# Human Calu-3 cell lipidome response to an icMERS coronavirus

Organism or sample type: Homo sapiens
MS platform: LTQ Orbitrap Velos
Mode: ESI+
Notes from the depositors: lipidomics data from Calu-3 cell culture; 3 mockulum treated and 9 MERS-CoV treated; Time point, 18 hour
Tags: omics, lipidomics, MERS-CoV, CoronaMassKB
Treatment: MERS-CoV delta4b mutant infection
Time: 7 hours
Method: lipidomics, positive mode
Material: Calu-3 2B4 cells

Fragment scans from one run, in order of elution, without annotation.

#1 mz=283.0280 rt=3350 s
[81.0152   2 | 95.1267   3 | 111.0546   2 | 114.1224   3 | 125.0101   2 | 128.1105   2 | 135.0468   5 | 137.0709   2 | 142.0984   3 | 149.1465   4 | 151.1670   2 | 156.1571   4 | 163.1076   4 | 165.1771   2 | 167.1817   2 | 170.1711   3 | 177.1898   3 | 184.1350   3 | 191.1603   3 | 212.1699   3 | 226.2739   2 | 247.2434   55 | 248.2543   16 | 265.2455   100 | 266.2613   27]

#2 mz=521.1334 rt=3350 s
[95.0848   5 | 109.1008   4 | 111.1154   3 | 121.1008   3 | 135.1171   3 | 147.0648   4 | 149.0446   6 | 252.2680   12 | 256.2631   3 | 264.2676   100 | 265.2714   23 | 281.0493   7 | 282.0517   2 | 282.2777   21 | 283.0473   9 | 283.2807   4 | 299.0620   3 | 301.0583   5 | 417.0319   2 | 421.4394   3 | 431.4216   2 | 502.4946   2]

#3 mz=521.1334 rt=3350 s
[256.2653   3 | 264.2478   39 | 265.2986   8 | 281.0419   20 | 282.0927   16 | 283.0597   34 | 299.0251   5 | 301.0498   4 | 417.1509   2 | 431.4652   4 | 449.4668   12 | 467.4998   4 | 490.5189   6 | 502.5500   29 | 503.5478   18 | 505.0874   100]

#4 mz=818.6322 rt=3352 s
[183.9709   90 | 504.3729   6 | 505.4991   4 | 552.4318   3 | 632.7817   4 | 633.6899   33 | 635.5432   3 | 676.6902   2 | 677.6136   11 | 695.6046   3 | 720.6760   3 | 758.6710   9 | 759.5991   52 | 760.6525   100 | 761.2845   4 | 800.8713   4 | 801.8556   3]

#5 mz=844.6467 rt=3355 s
[183.9588   6 | 659.6649   27 | 661.5975   4 | 703.3191   3 | 757.1608   6 | 784.5477   24 | 785.6281   100 | 786.6478   52 | 808.7070   2 | 826.7076   7]

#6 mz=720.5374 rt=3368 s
[124.9991   3 | 184.0727   100 | 185.0764   13 | 186.0773   5 | 579.5235   13]

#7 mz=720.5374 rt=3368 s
[184.0081   10 | 577.6694   10 | 578.6588   20 | 579.6094   100]

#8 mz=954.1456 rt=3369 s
[147.0652   61 | 149.0444   100 | 167.0547   8 | 207.0315   16 | 221.0830   38 | 225.0433   12 | 266.9982   8 | 281.0498   37 | 283.2617   16 | 284.2649   14 | 299.0604   11 | 324.9881   12 | 326.9642   40 | 341.0166   17 | 344.9755   34 | 359.0237   10 | 400.9830   68 | 418.9934   12 | 460.9496   80 | 534.9678   71 | 594.9338   80 | 608.9946   7 | 640.8517   22 | 654.9017   100 | 668.9500   31 | 712.8901   19 | 728.9197   63 | 742.9735   10]

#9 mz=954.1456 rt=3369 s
[683.1512   2 | 743.0746   3 | 760.6655   3 | 817.1532   15 | 831.1356   44 | 831.8380   2 | 847.1332   17 | 848.2520   3 | 849.0934   3 | 905.1118   100 | 919.1426   76 | 920.3517   3 | 921.1628   17 | 936.0673   5 | 937.0757   23 | 937.7997   2]

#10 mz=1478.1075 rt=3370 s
[692.5952   24 | 706.2134   3 | 716.7031   3 | 717.7424   4 | 718.5690   100 | 732.7178   18 | 734.6985   7 | 744.6075   13 | 745.8828   5 | 746.6442   2 | 748.7115   9 | 759.5936   3 | 760.5760   82 | 761.5812   9 | 762.6833   4 | 774.6890   9 | 786.6704   21 | 875.7703   2 | 877.5599   2 | 901.4686   4 | 943.8005   9 | 1332.5179   3 | 1371.4845   2 | 1419.2349   4]

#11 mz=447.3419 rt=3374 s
[85.0576   25 | 99.0527   20 | 141.0884   80 | 148.9936   9 | 289.1044   100 | 307.2002   40 | 429.3846   5 | 431.3063   3]

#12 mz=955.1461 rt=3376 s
[147.0654   38 | 149.0445   63 | 221.0834   30 | 281.0501   15 | 299.0605   9 | 359.0250   10 | 400.9833   21 | 401.9792   8 | 402.9817   12 | 460.9514   22 | 461.9581   11 | 462.9508   21 | 534.9647   12 | 535.9745   14 | 536.9670   23 | 594.9319   14 | 595.9299   14 | 596.9300   40 | 642.8494   9 | 654.9069   10 | 655.9095   12 | 656.8996   34 | 670.9518   21 | 728.9230   21 | 729.9232   19 | 730.9181   100 | 743.9777   10 | 744.9678   42]

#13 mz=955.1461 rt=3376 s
[745.0847   2 | 819.0638   10 | 833.1351   19 | 849.1749   3 | 907.0394   100 | 921.0599   23 | 922.4206   7 | 923.1198   21 | 938.0100   3 | 939.0768   28]

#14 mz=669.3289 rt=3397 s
[277.2584   12 | 295.2475   100 | 340.0029   38 | 649.5557   2 | 650.6287   4 | 652.2370   87]

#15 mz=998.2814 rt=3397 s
[223.1360   2 | 249.0599   4 | 251.0653   4 | 265.1056   4 | 267.0212   10 | 269.0374   3 | 281.0533   38 | 285.0735   3 | 297.1533   3 | 299.0925   4 | 325.0728   3 | 327.1072   3 | 341.0516   20 | 355.1306   63 | 371.1374   41 | 415.1718   4 | 429.1111   97 | 445.1689   28 | 503.1465   86 | 519.1816   9 | 593.3652   4 | 651.2506   4 | 725.2115   10 | 741.1913   9 | 947.3001   3 | 961.5967   9 | 962.6831   32 | 963.3356   100]

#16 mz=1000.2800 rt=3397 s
[267.0066   4 | 281.0821   13 | 282.1476   4 | 283.1278   5 | 341.1174   14 | 342.1348   8 | 343.1105   10 | 355.0965   31 | 356.1167   7 | 357.0952   10 | 371.1060   18 | 372.1111   5 | 373.1368   8 | 429.0814   36 | 430.1679   20 | 431.1188   26 | 445.1878   9 | 446.1088   5 | 447.2149   7 | 503.1404   24 | 504.1529   14 | 505.1964   29 | 519.2497   3 | 727.2672   7 | 949.3097   4 | 962.7353   4 | 963.7295   8 | 965.1583   100]

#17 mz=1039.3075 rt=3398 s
[384.3323   27 | 430.8393   36 | 437.4277   18 | 478.4964   27 | 521.4854   13 | 534.9170   20 | 599.7244   18 | 603.6646   10 | 676.6884   23 | 679.6324   11 | 693.5009   23 | 795.4246   12 | 802.0129   18 | 806.6483   44 | 811.2904   19 | 813.6426   16 | 841.4515   11 | 877.2524   29 | 937.2693   37 | 943.8542   24 | 951.2004   21 | 961.8450   27 | 978.3826   24 | 979.5565   100 | 980.2722   13 | 1021.3554   55 | 1022.0631   59 | 1023.9884   30]

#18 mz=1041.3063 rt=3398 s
[338.3756   9 | 361.3512   9 | 390.1193   44 | 450.2487   71 | 451.3542   13 | 551.4984   25 | 591.6006   22 | 680.7148   23 | 753.6033   47 | 770.8522   31 | 859.8728   13 | 896.0482   35 | 906.7352   29 | 954.2794   15 | 981.8459   56 | 992.0635   45 | 1006.0737   39 | 1022.8839   64 | 1023.8717   100 | 1024.6080   25]

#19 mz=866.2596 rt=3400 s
[267.0365   5 | 281.0337   9 | 283.0205   4 | 340.9597   5 | 343.0720   5 | 355.0425   45 | 356.0336   26 | 357.0389   37 | 371.0781   10 | 372.0787   5 | 373.1795   7 | 429.0681   9 | 430.0767   5 | 431.1605   12 | 445.0425   8 | 446.2035   8 | 447.2128   14 | 503.1154   14 | 504.1496   8 | 505.1198   16 | 521.1925   5 | 576.9805   4 | 578.1716   6 | 579.1790   9 | 815.0687   4 | 817.0578   100 | 830.6898   4 | 831.3374   24]

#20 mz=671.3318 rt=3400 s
[279.3307   2 | 295.2962   77 | 296.3534   34 | 297.3494   36 | 340.1042   15 | 341.0655   10 | 342.1276   30 | 651.4854   2 | 652.4421   5 | 653.6005   25 | 654.3864   100]

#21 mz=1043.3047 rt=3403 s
[221.1893   26 | 335.2678   17 | 340.7889   14 | 355.1875   20 | 374.1833   9 | 420.7290   11 | 426.8753   41 | 439.6555   13 | 444.3996   23 | 483.4330   21 | 487.6820   10 | 503.6052   7 | 515.4844   7 | 523.4526   9 | 573.5472   24 | 588.4138   12 | 622.7327   20 | 763.8420   29 | 786.7706   27 | 803.5894   8 | 805.4120   27 | 811.3399   17 | 813.0446   5 | 858.8491   26 | 982.0320   19 | 1025.3014   57 | 1027.3666   100 | 1028.3402   75]

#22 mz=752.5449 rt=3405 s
[266.2809   2 | 267.3134   3 | 295.3485   2 | 359.3136   16 | 360.3218   27 | 361.3132   18 | 363.3547   19 | 364.3108   47 | 365.3165   63 | 366.3187   29 | 387.3362   13 | 388.3408   25 | 389.3650   19 | 390.3424   57 | 391.3450   6 | 392.3498   73 | 393.3516   100 | 394.3488   53 | 611.6113   78 | 627.6537   3 | 628.5986   2 | 693.6044   4 | 708.6371   3 | 733.6561   12 | 734.6476   55]

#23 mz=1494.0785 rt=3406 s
[341.3279   12 | 364.4192   6 | 603.6144   35 | 627.5321   66 | 707.5464   5 | 718.6152   9 | 726.6383   28 | 732.6663   12 | 733.6614   30 | 734.6176   77 | 744.5439   23 | 746.5537   6 | 747.7997   6 | 748.6614   20 | 750.5967   20 | 760.6074   100 | 761.6946   12 | 762.5728   14 | 768.0698   14 | 768.7036   54 | 774.6304   16 | 775.7755   6 | 776.7450   9 | 786.7825   6 | 916.5870   5 | 943.6619   7 | 990.8822   8 | 1435.1060   8]

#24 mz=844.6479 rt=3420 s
[184.0049   9 | 221.0257   4 | 310.0411   3 | 355.2987   2 | 462.3981   7 | 463.4160   4 | 484.4872   2 | 535.1010   6 | 549.0421   4 | 604.4547   2 | 609.1660   2 | 623.1281   10 | 645.7299   4 | 659.7158   100 | 660.7634   2 | 661.5900   5 | 669.0099   2 | 683.0552   13 | 703.6657   16 | 721.5963   3 | 757.0642   31 | 782.7297   3 | 784.7048   11 | 785.6157   39 | 786.6352   32 | 826.7366   12 | 827.7262   4]

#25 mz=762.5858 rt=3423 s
[184.0149   100 | 185.0175   23 | 186.0105   8 | 718.5746   10 | 719.5967   11]

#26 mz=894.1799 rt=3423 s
[146.9816   4 | 147.0651   37 | 149.0444   67 | 167.0556   4 | 207.0318   5 | 221.0839   41 | 225.0426   9 | 239.0957   7 | 266.9987   5 | 281.0498   23 | 285.0091   5 | 299.0601   9 | 326.9666   8 | 341.0176   7 | 344.9724   5 | 355.0632   3 | 400.9825   19 | 415.0311   4 | 460.9500   28 | 475.0030   5 | 534.9679   43 | 594.9341   64 | 608.9833   8 | 625.5146   3 | 652.9200   4 | 668.9537   100 | 683.0079   5 | 749.5148   3]

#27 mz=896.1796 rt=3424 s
[759.1608   8 | 846.3309   4 | 847.2062   34 | 859.6100   3 | 861.1859   100 | 861.9075   3 | 863.1534   15 | 878.2296   5 | 879.2138   38]

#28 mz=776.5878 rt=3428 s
[184.0146   77 | 184.9903   19 | 186.0018   6 | 292.2764   2 | 364.3286   2 | 387.3054   32 | 390.2963   100 | 392.3304   4 | 416.3317   4 | 418.3446   6 | 591.5295   4 | 635.6292   3 | 732.5864   2 | 733.6855   4 | 758.6078   16]

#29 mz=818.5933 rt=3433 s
[183.9886   96 | 508.4474   3 | 550.3838   16 | 633.6475   31 | 635.6265   4 | 676.6271   5 | 677.6343   14 | 758.6708   12 | 759.6273   100 | 774.5984   8 | 775.5703   11]

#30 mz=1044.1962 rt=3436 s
[906.1568   8 | 993.2617   11 | 994.1811   100 | 1010.0574   40 | 1027.9183   3]
